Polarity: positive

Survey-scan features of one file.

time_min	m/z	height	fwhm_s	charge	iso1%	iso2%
15.59	186.976	4.3e1	6	-	-	-
15.59	551.520	3.3e1	8	-	-	-
15.59	565.544	3.1e1	12	-	-	-
15.59	642.584	2.7e1	7	-	-	-
15.59	617.556	2.6e1	3	-	-	-
15.60	650.636	4.9e1	9	-	-	-
15.60	604.562	4.7e1	3	-	-	-
15.60	554.555	4.6e1	8	-	-	-
15.60	526.518	3.7e1	5	-	-	-
15.60	573.495	1.7e1	3	-	-	-
15.60	136.020	1.3e1	5	-	-	-
15.61	243.882	7.2e1	16	-	-	-
15.61	534.491	3.5e1	7	-	-	-
15.61	537.502	2.6e1	7	-	-	-
15.61	471.245	1.9e1	3	-	-	-
15.61	478.421	1.6e1	5	-	-	-
15.62	632.595	4.1e1	8	-	-	-
15.62	562.517	4.0e1	3	-	-	-
15.62	610.597	3.9e1	3	-	-	-
15.62	648.628	3.7e1	6	-	-	-
15.62	664.660	3.6e1	9	-	-	-
15.62	245.876	2.9e1	5	-	-	-
15.62	672.622	2.8e1	5	-	-	-
15.62	652.648	2.6e1	8	-	-	-
15.62	117.958	1.7e1	6	-	-	-
15.62	733.690	1.6e1	4	-	-	-
15.63	593.264	5.5e1	3	-	-	-
15.63	512.513	3.6e1	4	-	-	-
15.63	482.450	2.4e1	5	-	-	-
15.63	684.616	2.2e1	10	-	-	-
15.64	510.491	4.1e1	5	-	-	-
15.64	596.598	3.6e1	6	-	-	-
15.64	549.505	2.7e1	3	-	-	-
15.64	678.668	2.5e1	6	-	-	-
15.64	608.592	5.3e1	7	-	-	-
15.64	618.584	5.2e1	8	-	-	-
15.64	508.272	2.6e1	9	-	-	-
15.64	593.559	2.5e1	7	-	-	-
15.64	645.587	2.0e1	7	-	-	-
15.65	599.397	4.5e1	5	-	-	-
15.65	596.589	4.3e1	6	-	-	-
15.65	607.585	4.1e1	5	-	-	-
15.65	660.636	2.9e1	4	-	-	-
15.66	594.580	6.3e1	3	-	-	-
15.66	552.539	5.8e1	4	-	-	-
15.66	580.562	5.0e1	7	-	-	-
15.66	520.479	3.6e1	12	-	-	-
15.66	546.487	3.1e1	3	-	-	-
15.66	628.564	2.9e1	4	-	-	-
15.66	514.528	1.8e1	6	-	-	-
15.67	140.995	5.8e1	3	-	-	-
15.67	617.412	5.3e1	5	1	47	-
15.67	660.622	4.2e1	7	-	-	-
15.67	638.642	3.4e1	12	-	-	-
15.67	496.480	3.0e1	4	-	-	-
15.67	635.610	2.9e1	5	-	-	-
15.67	138.973	2.0e1	3	-	-	-
15.67	570.466	1.8e1	5	-	-	-
15.68	564.534	6.7e1	16	-	-	-
15.68	223.988	3.5e1	7	1	17	-
15.68	927.225	2.5e1	8	-	-	-
15.68	716.715	1.3e1	4	-	-	-
15.69	569.583	2.6e1	3	-	-	-
15.69	649.622	2.5e1	4	-	-	-
15.69	525.503	2.2e1	6	-	-	-
15.69	535.491	2.1e1	11	-	-	-
15.69	602.549	3.9e1	5	-	-	-
15.69	518.453	1.5e1	4	-	-	-
15.70	580.568	6.6e1	6	-	-	-
15.70	604.570	4.6e1	6	-	-	-
15.70	579.557	3.4e1	7	-	-	-
15.70	523.482	2.6e1	3	-	-	-
15.70	508.484	2.6e1	8	-	-	-
15.70	103.956	2.0e1	11	-	-	-
15.70	529.238	1.4e1	6	-	-	-
15.70	452.405	1.3e1	5	-	-	-
15.71	536.508	5.1e1	14	-	-	-
15.71	582.580	4.8e1	7	-	-	-
15.71	385.336	4.2e1	6	-	-	-
15.71	182.192	3.0e1	8	-	-	-
15.72	662.636	4.3e1	8	-	-	-
15.72	429.395	4.0e1	6	-	-	-
15.72	526.527	3.8e1	8	-	-	-
15.72	704.666	2.7e1	3	-	-	-
15.73	407.329	5.7e1	7	-	-	-
15.73	636.621	4.8e1	11	-	-	-
15.73	579.549	3.7e1	8	-	-	-
15.73	145.956	3.3e1	5	-	-	-
15.73	676.660	3.1e1	8	-	-	-
15.73	614.542	3.0e1	7	-	-	-
15.73	609.584	2.9e1	4	-	-	-
15.73	337.271	2.9e1	6	-	-	-
15.74	592.575	5.1e1	3	-	-	-
15.74	531.432	2.3e1	4	-	-	-
15.74	101.508	2.1e1	5	-	-	-
15.74	101.007	2.1e1	5	-	-	-
15.74	617.543	2.0e1	4	-	-	-
15.74	138.975	1.9e1	4	-	-	-
15.74	627.542	1.5e1	4	-	-	-
15.74	499.500	1.4e1	8	-	-	-
15.75	540.541	4.4e1	3	-	-	-
15.75	574.530	4.2e1	5	-	-	-
15.75	584.594	2.6e1	11	-	-	-
15.75	453.785	2.1e1	8	-	-	-
15.75	140.992	5.0e1	6	-	-	-
15.75	620.592	5.0e1	6	-	-	-
15.75	649.632	2.5e1	4	-	-	-
15.75	728.678	1.9e1	4	-	-	-
15.75	424.359	1.4e1	5	-	-	-
15.76	588.535	3.8e1	15	-	-	-
15.76	763.448	2.8e1	4	-	-	-
15.76	223.986	2.8e1	4	-	-	-
15.76	668.594	1.7e1	8	-	-	-
15.76	746.734	1.6e1	4	-	-	-
15.77	624.615	4.5e1	4	-	-	-
15.77	638.652	3.6e1	4	-	-	-
15.77	186.979	3.4e1	5	-	-	-
15.77	637.624	3.4e1	8	-	-	-
15.77	698.637	2.6e1	6	-	-	-
15.77	841.508	2.4e1	6	-	-	-
15.77	659.622	2.4e1	5	-	-	-
15.77	549.493	2.3e1	7	-	-	-
15.77	547.491	2.1e1	5	-	-	-
15.77	742.685	1.8e1	4	-	-	-
15.77	669.619	1.6e1	6	-	-	-
15.78	634.612	5.5e1	17	-	-	-
15.78	630.583	4.1e1	6	-	-	-
15.78	674.643	3.6e1	7	-	-	-
15.78	623.623	3.0e1	5	-	-	-
15.78	678.670	2.9e1	7	-	-	-
15.78	665.642	1.9e1	4	-	-	-
15.78	357.259	1.7e1	5	-	-	-
15.79	618.588	5.0e1	9	-	-	-
15.79	568.558	4.2e1	9	-	-	-
15.79	560.504	3.8e1	9	-	-	-
15.79	581.572	3.6e1	10	-	-	-
15.79	500.501	1.4e1	6	-	-	-
15.80	568.573	5.3e1	5	-	-	-
15.80	365.263	5.1e1	6	-	-	-
15.80	509.330	2.8e1	4	-	-	-
15.80	690.666	2.7e1	3	-	-	-
15.80	525.510	2.2e1	4	-	-	-
15.80	142.987	2.1e1	3	-	-	-
15.80	518.459	1.8e1	5	-	-	-
15.80	538.517	6.1e1	11	-	-	-
15.80	574.517	3.8e1	6	-	-	-
15.80	593.580	3.3e1	6	-	-	-
15.80	633.597	3.2e1	4	-	-	-
15.80	927.234	2.2e1	7	-	-	-
15.80	528.537	2.2e1	10	-	-	-
15.81	662.650	4.9e1	5	-	-	-
15.81	562.523	4.5e1	4	-	-	-
15.81	677.644	2.9e1	5	-	-	-
15.81	537.500	2.8e1	4	-	-	-
15.81	165.989	2.0e1	13	-	-	-
15.82	610.614	5.0e1	16	-	-	-
15.82	534.495	3.9e1	10	-	-	-
15.82	651.638	2.7e1	4	-	-	-
15.82	696.615	2.4e1	5	-	-	-
15.82	391.275	2.3e1	4	-	-	-
15.82	112.086	1.8e1	7	-	-	-
15.82	747.549	1.6e1	4	-	-	-
15.83	608.598	6.6e1	18	-	-	-
15.83	354.191	6.1e1	6	-	-	-
15.83	636.627	5.7e1	6	-	-	-
15.83	660.614	4.8e1	6	-	-	-
15.83	588.525	4.4e1	7	-	-	-
15.83	526.519	4.3e1	7	-	-	-
15.83	496.469	3.0e1	5	-	-	-
15.83	223.983	2.6e1	5	-	-	-
15.84	313.264	5.6e1	12	-	-	-
15.84	593.564	4.8e1	7	-	-	-
15.84	548.508	4.5e1	7	-	-	-
15.84	630.569	3.9e1	12	-	-	-
15.84	666.676	3.5e1	5	-	-	-
15.84	589.536	3.3e1	6	-	-	-
15.84	647.612	3.0e1	5	-	-	-
15.84	687.598	2.5e1	4	-	-	-
15.85	648.614	4.6e1	5	-	-	-
15.85	510.481	4.5e1	7	-	-	-
15.85	609.591	3.8e1	5	-	-	-
15.85	498.492	3.4e1	10	-	-	-
15.85	549.508	3.1e1	5	-	-	-
15.86	592.564	7.1e1	8	-	-	-
15.86	538.524	5.6e1	5	-	-	-
15.86	596.583	5.2e1	4	-	-	-
15.86	536.500	4.2e1	4	-	-	-
15.86	339.342	4.2e1	3	-	-	-
15.86	637.638	3.6e1	5	-	-	-
15.86	508.464	3.3e1	4	-	-	-
15.86	670.598	1.9e1	5	-	-	-
15.86	625.628	1.6e1	3	-	-	-
15.86	614.548	3.3e1	8	-	-	-
15.86	661.628	2.5e1	6	-	-	-
15.86	643.570	2.5e1	4	-	-	-
15.87	632.598	4.9e1	14	-	-	-
15.87	634.618	4.5e1	4	-	-	-
15.87	182.966	3.6e1	4	-	-	-
15.87	675.627	2.6e1	6	-	-	-
15.87	494.463	2.5e1	5	-	-	-
15.87	523.480	2.1e1	4	-	-	-
15.87	533.478	1.7e1	7	-	-	-
15.88	552.538	7.1e1	23	-	-	-
15.88	604.561	6.4e1	15	-	-	-
15.88	564.535	6.1e1	10	-	-	-
15.88	676.649	3.9e1	12	-	-	-
15.88	512.506	3.5e1	15	-	-	-
15.88	186.974	2.7e1	6	-	-	-
15.88	518.440	2.1e1	4	-	-	-
15.88	429.306	1.9e1	5	-	-	-
15.89	243.882	4.3e1	4	-	-	-
15.89	649.631	4.3e1	5	-	-	-
15.89	633.597	3.6e1	9	-	-	-
15.89	539.511	3.1e1	5	-	-	-
15.90	562.521	5.6e1	6	-	-	-
15.90	522.487	3.9e1	13	-	-	-
15.90	637.629	3.6e1	5	-	-	-
15.90	567.556	3.5e1	11	-	-	-
15.90	534.491	3.3e1	4	-	-	-
15.90	145.955	2.6e1	8	-	-	-
15.90	704.686	2.5e1	9	-	-	-
15.90	671.613	2.2e1	4	-	-	-
15.91	636.629	5.0e1	6	-	-	-
15.91	629.559	2.5e1	4	-	-	-
15.91	568.567	6.7e1	16	-	-	-
15.91	618.577	5.5e1	10	-	-	-
15.91	112.517	3.2e1	13	-	-	-
15.91	542.543	2.1e1	7	-	-	-
15.91	700.661	2.0e1	3	-	-	-
15.91	136.020	1.8e1	7	-	-	-
15.91	712.461	1.6e1	3	-	-	-
15.92	524.502	5.2e1	21	-	-	-
15.92	600.539	2.7e1	4	-	-	-
15.92	657.592	2.5e1	4	-	-	-
15.92	245.876	1.8e1	5	-	-	-
15.92	730.705	1.6e1	4	-	-	-
15.92	464.397	1.4e1	4	-	-	-
15.93	602.545	5.0e1	13	-	-	-
15.93	621.589	4.1e1	5	-	-	-
15.93	574.521	3.7e1	11	-	-	-
15.93	660.634	3.7e1	5	-	-	-
15.93	655.580	1.9e1	5	-	-	-
15.93	717.664	1.8e1	5	-	-	-
15.94	604.569	6.0e1	9	-	-	-
15.94	510.486	4.8e1	8	-	-	-
15.94	581.559	4.0e1	8	-	-	-
15.94	672.615	3.8e1	6	-	-	-
15.94	408.352	2.0e1	4	-	-	-
15.94	102.126	1.8e1	6	-	-	-
15.94	101.507	1.7e1	7	-	-	-
15.94	544.477	1.6e1	5	-	-	-
15.94	497.472	1.6e1	5	-	-	-
15.94	335.284	1.5e1	4	-	-	-
15.95	590.548	6.1e1	25	-	-	-
15.95	624.615	4.7e1	6	-	-	-
15.95	644.597	4.7e1	15	-	-	-
15.95	658.614	3.4e1	5	-	-	-
15.95	684.624	2.8e1	6	-	-	-
15.95	625.515	1.7e1	5	-	-	-
15.95	557.454	1.5e1	7	-	-	-
15.95	726.653	1.5e1	8	-	-	-
15.96	182.960	3.8e1	5	-	-	-
15.96	384.341	3.0e1	6	-	-	-
15.96	339.342	3.0e1	4	-	-	-
15.96	706.708	2.8e1	5	-	-	-
15.96	729.653	1.3e1	5	-	-	-
15.97	650.628	4.9e1	5	-	-	-
15.97	632.606	4.9e1	5	-	-	-
15.97	548.499	4.2e1	10	-	-	-
15.97	591.546	3.9e1	6	-	-	-
15.97	560.507	3.7e1	6	-	-	-
15.97	700.654	2.4e1	4	-	-	-
15.97	550.521	6.2e1	16	-	-	-
15.97	714.668	3.5e1	5	-	-	-
15.97	569.571	3.0e1	7	-	-	-
15.97	546.491	2.9e1	6	-	-	-
15.97	670.611	2.8e1	5	-	-	-
15.98	813.496	4.5e1	5	-	-	-
15.98	644.584	3.9e1	4	-	-	-
15.98	617.564	3.8e1	8	-	-	-
15.98	407.336	2.7e1	2	-	-	-
15.98	589.538	2.4e1	3	-	-	-
15.98	541.535	2.4e1	4	-	-	-
15.99	524.512	4.6e1	11	-	-	-
15.99	593.556	4.3e1	4	-	-	-
15.99	662.632	3.9e1	4	-	-	-
15.99	630.584	3.8e1	12	-	-	-
15.99	609.588	3.1e1	7	-	-	-
15.99	540.426	1.7e1	4	-	-	-
15.99	115.964	1.3e1	9	-	-	-
16.00	622.617	5.8e1	5	-	-	-
16.00	646.602	5.2e1	8	-	-	-
16.00	577.542	4.1e1	7	-	-	-
16.00	588.525	3.8e1	3	-	-	-
16.00	688.661	3.1e1	5	-	-	-
16.00	186.980	3.1e1	17	-	-	-
16.00	484.375	2.8e1	9	-	-	-
16.00	583.589	2.7e1	10	-	-	-
16.00	598.610	2.7e1	4	-	-	-
16.00	401.292	2.6e1	4	-	-	-
16.00	496.462	2.6e1	3	-	-	-
16.01	582.576	5.9e1	12	-	-	-
16.01	937.568	3.1e1	6	-	-	-
16.01	661.623	3.0e1	2	-	-	-
16.01	703.670	2.0e1	12	-	-	-
16.02	634.616	6.6e1	13	1	52	-
16.02	590.558	5.8e1	5	-	-	-
16.02	567.558	4.2e1	5	-	-	-
16.02	551.514	3.9e1	9	-	-	-
16.02	576.537	6.6e1	36	-	-	-
16.02	540.535	4.7e1	7	-	-	-
16.02	609.603	4.5e1	11	-	-	-
16.02	674.638	3.7e1	6	1	65	-
16.02	645.580	3.2e1	4	-	-	-
16.02	556.569	1.8e1	5	-	-	-
16.03	184.982	5.4e1	7	-	-	-
16.03	617.406	5.3e1	4	-	-	-
16.03	623.613	3.8e1	10	-	-	-
16.03	560.498	3.2e1	3	-	-	-
16.03	565.537	2.9e1	7	-	-	-
16.03	629.553	2.7e1	6	-	-	-
16.03	112.513	2.6e1	5	-	-	-
16.03	555.566	2.6e1	4	-	-	-
16.04	594.584	6.6e1	3	-	-	-
16.04	604.559	6.2e1	6	-	-	-
16.04	595.575	3.9e1	11	-	-	-
16.04	140.997	3.9e1	7	-	-	-
16.04	633.424	3.5e1	5	-	-	-
16.04	357.261	2.2e1	5	-	-	-
16.05	228.195	5.7e1	5	-	-	-
16.05	601.398	4.7e1	4	-	-	-
16.05	595.599	4.1e1	6	-	-	-
16.05	549.501	2.6e1	4	-	-	-
16.05	142.991	2.2e1	7	-	-	-
16.05	720.738	1.4e1	6	-	-	-
16.06	250.177	7.4e1	6	-	-	-
16.06	540.541	4.1e1	4	-	-	-
16.06	647.604	3.6e1	11	-	-	-
16.06	525.506	2.4e1	5	-	-	-
16.06	712.667	2.0e1	5	-	-	-
16.06	740.667	1.6e1	8	-	-	-
16.07	406.321	6.9e1	8	-	-	-
16.07	250.173	6.9e1	4	-	-	-
16.07	608.589	6.4e1	6	-	-	-
16.07	672.625	3.1e1	4	-	-	-
16.07	641.568	2.9e1	7	-	-	-
16.07	113.014	2.3e1	4	-	-	-
16.08	632.597	5.2e1	8	-	-	-
16.08	602.552	4.6e1	11	-	-	-
16.08	650.642	4.6e1	11	-	-	-
16.08	310.807	4.5e1	2	-	-	-
16.08	510.498	2.9e1	4	-	-	-
16.08	223.985	2.0e1	4	-	-	-
16.08	554.555	6.1e1	9	1	48	-
16.08	275.269	5.0e1	5	-	-	-
16.08	610.597	5.0e1	9	-	-	-
16.08	607.582	3.9e1	23	-	-	-
16.08	579.551	3.6e1	9	-	-	-
16.08	401.276	2.5e1	10	-	-	-
16.08	145.954	2.1e1	4	-	-	-
16.09	582.571	5.4e1	4	-	-	-
16.09	638.631	5.2e1	6	-	-	-
16.09	678.671	4.3e1	8	-	-	-
16.09	200.161	4.1e1	4	-	-	-
16.09	141.981	3.1e1	16	-	-	-
16.09	611.611	2.8e1	8	-	-	-
16.09	256.147	2.7e1	3	-	-	-
16.09	339.343	2.2e1	5	-	-	-
16.09	542.542	2.1e1	3	-	-	-
16.10	222.143	5.9e1	5	-	-	-
16.10	538.519	4.5e1	4	1	51	-
16.10	656.587	2.9e1	8	-	-	-
16.10	603.532	2.8e1	5	-	-	-
16.10	112.085	2.5e1	24	-	-	-
16.11	145.959	2.7e1	4	-	-	-
16.11	113.010	2.5e1	4	-	-	-
16.11	704.691	2.5e1	8	-	-	-
16.12	700.642	3.2e1	6	-	-	-
16.12	681.646	3.0e1	6	-	-	-
16.12	589.535	2.8e1	4	-	-	-
16.12	561.508	2.5e1	8	-	-	-
16.13	594.580	6.4e1	5	-	-	-
16.13	666.670	3.8e1	6	1	42	-
16.13	508.468	2.5e1	3	-	-	-
16.13	245.879	1.5e1	3	-	-	-
16.13	636.630	6.5e1	10	-	-	-
16.13	652.648	4.2e1	12	-	-	-
16.13	182.190	3.4e1	13	-	-	-
16.13	146.978	3.1e1	3	-	-	-
16.13	643.575	2.7e1	4	-	-	-
16.13	716.676	2.4e1	9	-	-	-
16.13	612.615	2.1e1	4	-	-	-
16.13	683.618	1.5e1	6	-	-	-
16.13	438.369	1.5e1	4	-	-	-
16.14	580.566	7.1e1	29	-	-	-
16.14	632.588	6.7e1	9	-	-	-
16.14	678.656	4.7e1	7	-	-	-
16.14	662.645	4.7e1	14	-	-	-
16.14	548.510	4.3e1	8	-	-	-
16.14	670.601	3.2e1	5	-	-	-
